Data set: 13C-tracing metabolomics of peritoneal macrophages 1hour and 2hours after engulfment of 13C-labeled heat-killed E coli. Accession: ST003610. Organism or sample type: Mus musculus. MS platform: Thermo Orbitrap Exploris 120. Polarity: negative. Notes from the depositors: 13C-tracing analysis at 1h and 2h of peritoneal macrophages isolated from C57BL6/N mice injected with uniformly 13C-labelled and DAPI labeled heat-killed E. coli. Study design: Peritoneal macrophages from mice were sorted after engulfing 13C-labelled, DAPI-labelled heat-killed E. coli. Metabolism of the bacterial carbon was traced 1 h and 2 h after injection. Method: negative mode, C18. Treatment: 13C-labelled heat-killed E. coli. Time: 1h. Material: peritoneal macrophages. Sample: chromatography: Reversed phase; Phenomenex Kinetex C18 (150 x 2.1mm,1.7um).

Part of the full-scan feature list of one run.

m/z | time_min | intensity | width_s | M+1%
81.023 | 0.57 | 1.3e5 | 1 | -
727.112 | 0.57 | 1.2e5 | 1 | -
112.999 | 0.57 | 8.2e4 | 2 | -
445.053 | 0.58 | 6.6e5 | 2 | -
640.140 | 0.58 | 4.4e5 | 2 | -
531.919 | 0.58 | 3.3e5 | 1 | -
523.999 | 0.58 | 2.6e5 | 2 | -
350.870 | 0.58 | 2.3e5 | 2 | -
573.966 | 0.58 | 2.1e5 | 1 | -
219.978 | 0.58 | 2.0e5 | 1 | -
253.050 | 0.58 | 1.8e5 | 1 | -
330.870 | 0.58 | 1.8e5 | 1 | -
656.041 | 0.58 | 1.8e5 | 2 | -
75.009 | 0.58 | 1.7e5 | 19 | -
552.049 | 0.58 | 1.4e5 | 2 | -
168.836 | 0.58 | 7.3e5 | 2 | -
126.965 | 0.58 | 7.0e5 | 15 | -
171.006 | 0.58 | 6.2e5 | 3 | -
122.969 | 0.58 | 5.1e5 | 1 | -
406.076 | 0.58 | 4.0e5 | 1 | -
131.035 | 0.58 | 3.8e5 | 2 | -
267.072 | 0.58 | 3.6e5 | 2 | -
378.012 | 0.58 | 3.0e5 | 1 | -
188.056 | 0.58 | 2.7e5 | 2 | -
322.078 | 0.58 | 2.6e5 | 2 | -
81.024 | 0.58 | 2.4e5 | 1 | -
335.966 | 0.58 | 2.1e5 | 2 | -
72.771 | 0.58 | 1.6e5 | 1 | -
151.874 | 0.58 | 1.4e5 | 2 | -
165.040 | 0.59 | 7.5e5 | 2 | -
236.078 | 0.59 | 6.4e5 | 2 | -
342.060 | 0.59 | 6.1e5 | 2 | -
172.830 | 0.59 | 6.0e5 | 2 | -
252.893 | 0.59 | 5.7e5 | 2 | -
80.917 | 0.59 | 5.6e5 | 11 | -
192.889 | 0.59 | 5.6e5 | 1 | -
87.008 | 0.59 | 4.0e5 | 2 | -
325.091 | 0.59 | 3.1e5 | 1 | -
274.141 | 0.59 | 3.1e5 | 1 | -
72.993 | 0.59 | 2.9e5 | 2 | -
110.985 | 0.59 | 2.1e5 | 2 | -
157.863 | 0.59 | 1.7e5 | 2 | -
82.972 | 0.59 | 1.2e5 | 2 | -
218.035 | 0.59 | 8.7e5 | 1 | -
290.088 | 0.59 | 8.3e5 | 1 | -
190.892 | 0.59 | 7.6e5 | 1 | -
101.024 | 0.59 | 7.4e5 | 1 | -
341.999 | 0.59 | 6.6e5 | 1 | -
445.017 | 0.59 | 6.0e5 | 2 | -
113.024 | 0.59 | 5.5e5 | 1 | -
366.104 | 0.59 | 5.5e5 | 1 | -
322.045 | 0.59 | 5.4e5 | 3 | -
337.078 | 0.59 | 4.8e5 | 2 | -
212.023 | 0.59 | 3.5e5 | 1 | -
273.002 | 0.59 | 3.1e5 | 2 | -
243.028 | 0.59 | 2.7e5 | 2 | -
80.975 | 0.59 | 2.4e5 | 2 | -
274.887 | 0.60 | 8.7e5 | 1 | -
210.983 | 0.60 | 8.1e5 | 1 | -
198.918 | 0.60 | 7.6e5 | 1 | -
259.105 | 0.60 | 7.4e5 | 1 | -
162.843 | 0.60 | 5.4e5 | 1 | -
245.114 | 0.60 | 4.6e5 | 2 | -
152.937 | 0.60 | 4.0e5 | 1 | -
137.892 | 0.60 | 3.9e5 | 3 | -
68.996 | 0.60 | 3.6e5 | 2 | -
251.989 | 0.60 | 3.0e5 | 1 | -
236.866 | 0.60 | 8.0e5 | 1 | -
369.022 | 0.60 | 7.6e5 | 1 | -
242.080 | 0.60 | 1.7e5 | 3 | -
203.020 | 0.60 | 7.5e5 | 1 | -
157.012 | 0.60 | 7.3e5 | 1 | -
314.893 | 0.60 | 6.7e5 | 2 | -
256.934 | 0.60 | 6.7e5 | 1 | -
244.898 | 0.60 | 6.4e5 | 1 | -
316.890 | 0.60 | 5.4e5 | 1 | -
242.919 | 0.60 | 4.8e5 | 1 | -
174.017 | 0.60 | 4.6e5 | 2 | -
398.893 | 0.60 | 3.9e5 | 1 | -
326.901 | 0.60 | 3.9e5 | 1 | -
168.028 | 0.60 | 3.6e5 | 2 | -
163.991 | 0.60 | 3.5e5 | 1 | -
203.057 | 0.60 | 3.5e5 | 2 | -
310.906 | 0.60 | 3.1e5 | 1 | -
260.910 | 0.60 | 3.0e5 | 1 | -
219.099 | 0.60 | 3.0e5 | 1 | -
396.046 | 0.60 | 2.9e5 | 1 | -
131.983 | 0.60 | 2.3e5 | 1 | -
316.872 | 0.60 | 2.3e5 | 1 | -
246.146 | 0.60 | 1.7e5 | 3 | -
268.942 | 0.61 | 8.5e5 | 3 | -
340.934 | 0.61 | 8.2e5 | 2 | -
213.049 | 0.61 | 8.2e5 | 2 | -
334.951 | 0.61 | 7.9e5 | 3 | -
258.913 | 0.61 | 7.6e5 | 1 | -
74.025 | 0.61 | 6.5e5 | 2 | -
268.960 | 0.61 | 6.4e5 | 2 | -
416.053 | 0.61 | 6.3e5 | 1 | -
334.050 | 0.61 | 5.8e5 | 1 | -
326.919 | 0.61 | 5.6e5 | 1 | -
534.023 | 0.61 | 5.3e5 | 2 | -
252.947 | 0.61 | 5.0e5 | 2 | -
345.972 | 0.61 | 5.0e5 | 1 | -
402.037 | 0.61 | 4.9e5 | 2 | -
584.947 | 0.61 | 4.8e5 | 2 | -
320.034 | 0.61 | 4.5e5 | 1 | -
340.916 | 0.61 | 4.4e5 | 1 | -
184.960 | 0.61 | 4.4e5 | 2 | -
427.975 | 0.61 | 4.2e5 | 1 | -
258.931 | 0.61 | 4.1e5 | 2 | -
145.999 | 0.61 | 4.1e5 | 1 | -
413.960 | 0.61 | 4.0e5 | 1 | -
570.931 | 0.61 | 3.7e5 | 1 | -
331.957 | 0.61 | 3.3e5 | 1 | -
484.040 | 0.61 | 2.9e5 | 2 | -
268.041 | 0.61 | 2.9e5 | 1 | -
504.923 | 0.61 | 2.9e5 | 2 | -
616.026 | 0.61 | 2.8e5 | 2 | -
422.920 | 0.61 | 2.7e5 | 2 | -
418.950 | 0.61 | 2.4e5 | 4 | -
402.938 | 0.61 | 2.3e5 | 2 | -
518.917 | 0.61 | 2.3e5 | 2 | -
117.976 | 0.61 | 2.3e5 | 2 | -
336.930 | 0.61 | 2.2e5 | 3 | -
474.912 | 0.61 | 2.1e5 | 1 | -
354.911 | 0.61 | 2.0e5 | 2 | -
356.908 | 0.61 | 2.0e5 | 2 | -
438.912 | 0.61 | 1.8e5 | 3 | -
473.110 | 0.61 | 1.8e5 | 3 | -
422.899 | 0.61 | 1.6e5 | 2 | -
520.915 | 0.61 | 1.5e5 | 3 | -
186.957 | 0.61 | 1.4e5 | 2 | -
506.899 | 0.61 | 1.4e5 | 3 | -
556.915 | 0.61 | 1.3e5 | 1 | -
594.976 | 0.61 | 7.0e5 | 3 | -
176.010 | 0.61 | 6.5e5 | 1 | -
438.004 | 0.61 | 6.5e5 | 1 | -
356.001 | 0.61 | 6.0e5 | 1 | -
416.954 | 0.61 | 5.8e5 | 2 | -
498.957 | 0.61 | 5.6e5 | 3 | -
382.550 | 0.61 | 4.1e5 | 1 | -
520.007 | 0.61 | 3.5e5 | 2 | -
273.998 | 0.61 | 3.4e5 | 2 | -
298.932 | 0.61 | 3.1e5 | 3 | -
166.018 | 0.61 | 2.7e5 | 1 | -
254.926 | 0.61 | 2.7e5 | 3 | -
514.951 | 0.61 | 2.6e5 | 3 | -
350.045 | 0.61 | 2.6e5 | 2 | -
341.985 | 0.61 | 2.6e5 | 1 | -
364.060 | 0.61 | 2.3e5 | 2 | -
490.925 | 0.61 | 2.3e5 | 2 | -
408.904 | 0.61 | 2.2e5 | 2 | -
252.046 | 0.61 | 2.1e5 | 1 | -
586.943 | 0.61 | 1.9e5 | 1 | -
490.907 | 0.61 | 1.8e5 | 2 | -
467.994 | 0.61 | 1.3e5 | 3 | -
678.976 | 0.61 | 1.3e5 | 2 | -
535.981 | 0.61 | 1.1e5 | 2 | -
364.961 | 0.62 | 8.6e5 | 3 | -
181.072 | 0.62 | 7.4e5 | 1 | -
237.091 | 0.62 | 6.7e5 | 1 | -
215.033 | 0.62 | 5.8e5 | 2 | -
446.964 | 0.62 | 4.8e5 | 3 | -
432.948 | 0.62 | 3.8e5 | 3 | -
200.973 | 0.62 | 3.2e5 | 2 | -
528.967 | 0.62 | 3.1e5 | 3 | -
500.953 | 0.62 | 2.2e5 | 2 | -
83.025 | 0.62 | 2.2e5 | 4 | -
366.919 | 0.62 | 2.0e5 | 3 | -
446.063 | 0.62 | 2.0e5 | 1 | -
217.030 | 0.62 | 2.0e5 | 1 | -
666.950 | 0.62 | 2.0e5 | 2 | -
448.922 | 0.62 | 1.8e5 | 2 | -
600.920 | 0.62 | 1.7e5 | 3 | -
222.015 | 0.62 | 1.6e5 | 4 | -
254.944 | 0.62 | 1.6e5 | 4 | -
350.924 | 0.62 | 1.4e5 | 4 | -
670.906 | 0.62 | 1.1e5 | 2 | -
188.000 | 0.62 | 8.4e5 | 1 | -
378.956 | 0.62 | 7.7e5 | 3 | -
460.959 | 0.62 | 7.5e5 | 3 | -
350.945 | 0.62 | 6.4e5 | 3 | -
177.971 | 0.62 | 6.2e5 | 1 | -
446.943 | 0.62 | 5.7e5 | 3 | -
179.056 | 0.62 | 4.9e5 | 2 | -
690.994 | 0.62 | 4.8e5 | 2 | -
514.969 | 0.62 | 4.1e5 | 3 | -
676.979 | 0.62 | 4.0e5 | 3 | -
246.960 | 0.62 | 3.8e5 | 3 | -
306.001 | 0.62 | 3.8e5 | 1 | -
223.997 | 0.62 | 3.4e5 | 1 | -
706.968 | 0.62 | 3.2e5 | 2 | -
462.956 | 0.62 | 3.1e5 | 3 | -
692.953 | 0.62 | 3.0e5 | 2 | -
380.953 | 0.62 | 2.9e5 | 2 | -
388.004 | 0.62 | 2.8e5 | 1 | -
596.972 | 0.62 | 2.6e5 | 3 | -
200.955 | 0.62 | 2.6e5 | 3 | -
610.970 | 0.62 | 2.3e5 | 2 | -
471.991 | 0.62 | 2.2e5 | 3 | -
414.044 | 0.62 | 2.1e5 | 1 | -
319.095 | 0.62 | 2.1e5 | 1 | -
366.937 | 0.62 | 2.0e5 | 3 | -
572.928 | 0.62 | 2.0e5 | 2 | -
662.963 | 0.62 | 2.0e5 | 2 | -
462.938 | 0.62 | 1.9e5 | 3 | -
596.954 | 0.62 | 1.9e5 | 2 | -
457.018 | 0.62 | 1.7e5 | 6 | -
510.058 | 0.62 | 1.4e5 | 2 | -
692.991 | 0.62 | 1.4e5 | 2 | -
418.932 | 0.62 | 1.4e5 | 4 | -
173.104 | 0.62 | 1.4e5 | 8 | -
225.099 | 0.62 | 1.4e5 | 1 | -
772.997 | 0.62 | 1.3e5 | 2 | -
602.918 | 0.62 | 1.1e5 | 2 | -
130.062 | 0.63 | 7.8e5 | 1 | -
198.050 | 0.63 | 6.9e5 | 1 | -
542.962 | 0.63 | 5.8e5 | 3 | 19
528.946 | 0.63 | 5.0e5 | 3 | -
624.965 | 0.63 | 4.8e5 | 3 | -
364.940 | 0.63 | 4.7e5 | 3 | -
236.065 | 0.63 | 4.4e5 | 2 | -
610.949 | 0.63 | 4.2e5 | 3 | -
188.021 | 0.63 | 3.5e5 | 1 | -
580.960 | 0.63 | 3.3e5 | 4 | -
294.068 | 0.63 | 3.2e5 | 1 | -
296.953 | 0.63 | 3.1e5 | 3 | -
568.965 | 0.63 | 2.9e5 | 6 | -
380.935 | 0.63 | 2.8e5 | 3 | -
458.074 | 0.63 | 2.8e5 | 1 | -
277.995 | 0.63 | 2.6e5 | 2 | -
212.021 | 0.63 | 2.6e5 | 1 | -
376.071 | 0.63 | 2.4e5 | 2 | -
291.985 | 0.63 | 2.4e5 | 1 | -
797.041 | 0.63 | 2.2e5 | 3 | -
626.962 | 0.63 | 2.1e5 | 4 | -
530.943 | 0.63 | 1.9e5 | 3 | -
448.940 | 0.63 | 1.9e5 | 3 | -
432.927 | 0.63 | 1.7e5 | 4 | -
682.923 | 0.63 | 1.4e5 | 2 | -
147.959 | 0.63 | 1.4e5 | 5 | -
606.008 | 0.63 | 1.4e5 | 2 | -
626.923 | 0.63 | 1.3e5 | 2 | -
530.925 | 0.63 | 1.1e5 | 6 | -
626.945 | 0.63 | 9.5e4 | 2 | -
701.023 | 0.63 | 8.4e5 | 3 | 30
620.978 | 0.63 | 4.8e5 | 3 | -
360.065 | 0.63 | 4.0e5 | 1 | -
664.983 | 0.63 | 2.2e5 | 2 | -
596.934 | 0.63 | 2.2e5 | 3 | -
284.916 | 0.63 | 2.2e5 | 3 | -
514.931 | 0.63 | 2.2e5 | 3 | -
389.988 | 0.63 | 2.0e5 | 6 | -
553.994 | 0.63 | 1.9e5 | 5 | -
180.973 | 0.63 | 1.1e5 | 2 | -
182.043 | 0.64 | 4.1e5 | 1 | -
129.006 | 0.64 | 2.9e5 | 8 | -
500.977 | 0.64 | 2.7e5 | 2 | -
783.026 | 0.64 | 2.4e5 | 6 | -
442.069 | 0.64 | 2.2e5 | 1 | -
157.037 | 0.64 | 2.0e5 | 1 | -
418.112 | 0.64 | 1.9e5 | 1 | -
612.946 | 0.64 | 1.6e5 | 3 | -
322.995 | 0.64 | 1.5e5 | 5 | -
678.937 | 0.64 | 1.4e5 | 2 | -
731.013 | 0.64 | 4.2e5 | 2 | -
131.083 | 0.64 | 2.7e5 | 8 | -
758.981 | 0.64 | 1.5e5 | 3 | -
813.015 | 0.64 | 1.4e5 | 2 | -
769.010 | 0.64 | 1.2e5 | 2 | -
688.965 | 0.64 | 1.2e5 | 2 | -
214.015 | 0.65 | 5.2e5 | 1 | -
132.012 | 0.65 | 4.4e5 | 1 | -
200.000 | 0.65 | 2.1e5 | 1 | -
330.964 | 0.65 | 1.2e5 | 2 | -
66.010 | 0.65 | 1.2e5 | 51 | -
203.104 | 0.65 | 4.1e5 | 2 | -
222.098 | 0.65 | 3.7e5 | 1 | -
541.098 | 0.65 | 1.2e5 | 2 | -
590.967 | 0.65 | 1.1e5 | 2 | -
444.084 | 0.65 | 6.8e5 | 3 | -
348.065 | 0.65 | 6.7e5 | 2 | -
430.068 | 0.65 | 5.7e5 | 1 | -
266.062 | 0.65 | 4.0e5 | 1 | -
337.015 | 0.65 | 3.7e5 | 2 | -
285.107 | 0.65 | 3.6e5 | 2 | -
512.071 | 0.65 | 2.6e5 | 4 | -
259.023 | 0.65 | 2.4e5 | 2 | -
594.075 | 0.65 | 1.9e5 | 3 | -
323.000 | 0.65 | 1.7e5 | 2 | -
367.110 | 0.65 | 1.4e5 | 2 | -
211.022 | 0.65 | 1.3e5 | 1 | -
119.035 | 0.65 | 1.3e5 | 2 | -
226.996 | 0.66 | 8.6e5 | 1 | -
267.099 | 0.66 | 7.8e5 | 1 | -
258.146 | 0.66 | 7.3e5 | 1 | -
280.078 | 0.66 | 7.3e5 | 2 | -
299.122 | 0.66 | 6.8e5 | 1 | -
255.096 | 0.66 | 6.6e5 | 1 | -
237.088 | 0.66 | 6.6e5 | 1 | -
174.030 | 0.66 | 6.5e5 | 1 | -
111.009 | 0.66 | 6.4e5 | 1 | -
233.030 | 0.66 | 6.2e5 | 1 | -
244.130 | 0.66 | 6.0e5 | 1 | -
244.167 | 0.66 | 5.8e5 | 1 | -
71.014 | 0.66 | 5.8e5 | 1 | -
191.020 | 0.66 | 5.4e5 | 1 | -
205.035 | 0.66 | 5.2e5 | 2 | -
142.999 | 0.66 | 4.6e5 | 1 | -
253.131 | 0.66 | 4.5e5 | 1 | -
259.130 | 0.66 | 4.1e5 | 1 | -
145.014 | 0.66 | 3.8e5 | 2 | -
255.012 | 0.66 | 3.4e5 | 1 | -
85.029 | 0.66 | 3.3e5 | 2 | -
228.993 | 0.66 | 3.2e5 | 1 | -
181.012 | 0.66 | 2.8e5 | 2 | -
242.078 | 0.66 | 2.1e5 | 1 | -
381.125 | 0.66 | 2.1e5 | 1 | -
207.999 | 0.66 | 2.0e5 | 1 | -
240.997 | 0.66 | 1.7e5 | 2 | -
338.037 | 0.66 | 1.0e5 | 2 | -
284.019 | 0.66 | 9.8e4 | 2 | -
262.070 | 0.66 | 7.0e5 | 1 | -
103.040 | 0.66 | 5.6e5 | 1 | -
206.002 | 0.66 | 5.4e5 | 1 | -
312.050 | 0.66 | 5.2e5 | 1 | -
394.053 | 0.66 | 4.4e5 | 1 | -
201.124 | 0.66 | 4.1e5 | 1 | -
269.112 | 0.66 | 3.8e5 | 2 | -
251.104 | 0.66 | 3.5e5 | 2 | -
380.037 | 0.66 | 3.2e5 | 1 | -
476.056 | 0.66 | 2.7e5 | 1 | -
326.170 | 0.66 | 2.7e5 | 1 | -
241.012 | 0.66 | 1.9e5 | 2 | -
756.957 | 0.66 | 1.7e5 | 2 | -
166.996 | 0.66 | 1.7e5 | 2 | -
283.128 | 0.66 | 1.5e5 | 1 | -
214.049 | 0.66 | 1.4e5 | 3 | -
408.173 | 0.66 | 8.6e4 | 2 | -
258.182 | 0.67 | 4.5e5 | 1 | -
340.185 | 0.67 | 2.4e5 | 1 | -
558.059 | 0.67 | 1.5e5 | 2 | -
688.010 | 0.67 | 1.0e5 | 4 | -
536.933 | 0.67 | 1.0e5 | 3 | -
156.895 | 0.67 | 8.5e4 | 3 | -
188.046 | 0.67 | 3.3e5 | 1 | -
442.001 | 0.67 | 2.7e5 | 6 | -
418.974 | 0.67 | 2.3e5 | 6 | -
181.072 | 0.67 | 1.9e5 | 2 | -
459.095 | 0.67 | 1.8e5 | 6 | -
534.023 | 0.67 | 1.3e5 | 2 | -
701.023 | 0.68 | 8.8e5 | 2 | -
213.086 | 0.68 | 7.4e5 | 7 | -
294.094 | 0.68 | 7.2e5 | 3 | 15
715.039 | 0.68 | 6.9e5 | 2 | -
376.097 | 0.68 | 6.4e5 | 2 | 16
374.969 | 0.68 | 6.4e5 | 4 | -
143.021 | 0.68 | 5.4e5 | 8 | -
458.100 | 0.68 | 5.4e5 | 2 | -
508.985 | 0.68 | 5.1e5 | 4 | -
538.020 | 0.68 | 4.7e5 | 2 | 26
134.047 | 0.68 | 3.5e5 | 5 | -
526.087 | 0.68 | 3.3e5 | 3 | -
590.989 | 0.68 | 3.2e5 | 3 | -
608.090 | 0.68 | 2.9e5 | 3 | -
540.103 | 0.68 | 2.6e5 | 2 | -
568.010 | 0.68 | 2.5e5 | 5 | -
582.980 | 0.68 | 2.3e5 | 2 | -
210.008 | 0.68 | 2.3e5 | 3 | -
199.070 | 0.68 | 2.2e5 | 8 | -
650.013 | 0.68 | 1.8e5 | 2 | -
228.064 | 0.68 | 1.7e5 | 2 | -
474.074 | 0.68 | 1.6e5 | 1 | -
622.105 | 0.68 | 1.5e5 | 2 | -
336.971 | 0.68 | 1.4e5 | 3 | -
460.058 | 0.68 | 1.3e5 | 4 | -
690.093 | 0.68 | 1.3e5 | 3 | -
159.894 | 0.68 | 1.2e5 | 5 | -
225.024 | 0.68 | 1.1e5 | 6 | -
813.016 | 0.68 | 1.1e5 | 2 | -
658.975 | 0.68 | 1.1e5 | 3 | -
618.936 | 0.68 | 1.0e5 | 3 | -
392.071 | 0.68 | 1.0e5 | 3 | -
610.970 | 0.68 | 9.9e4 | 1 | -
281.073 | 0.68 | 9.6e4 | 3 | -
472.985 | 0.68 | 9.4e4 | 3 | -
704.109 | 0.68 | 9.2e4 | 2 | -
222.050 | 0.68 | 9.0e4 | 3 | -
292.011 | 0.68 | 7.3e5 | 3 | 28
227.101 | 0.68 | 6.7e5 | 7 | -
456.017 | 0.68 | 6.5e5 | 2 | -
78.919 | 0.68 | 5.8e5 | 19 | -
590.968 | 0.68 | 2.0e5 | 4 | -
404.958 | 0.68 | 2.0e5 | 6 | -
158.989 | 0.68 | 1.8e5 | 4 | -
664.983 | 0.68 | 1.4e5 | 2 | -
739.000 | 0.68 | 1.3e5 | 3 | -
542.061 | 0.68 | 1.2e5 | 4 | -
754.973 | 0.68 | 1.1e5 | 3 | -
385.991 | 0.68 | 8.8e4 | 1 | -
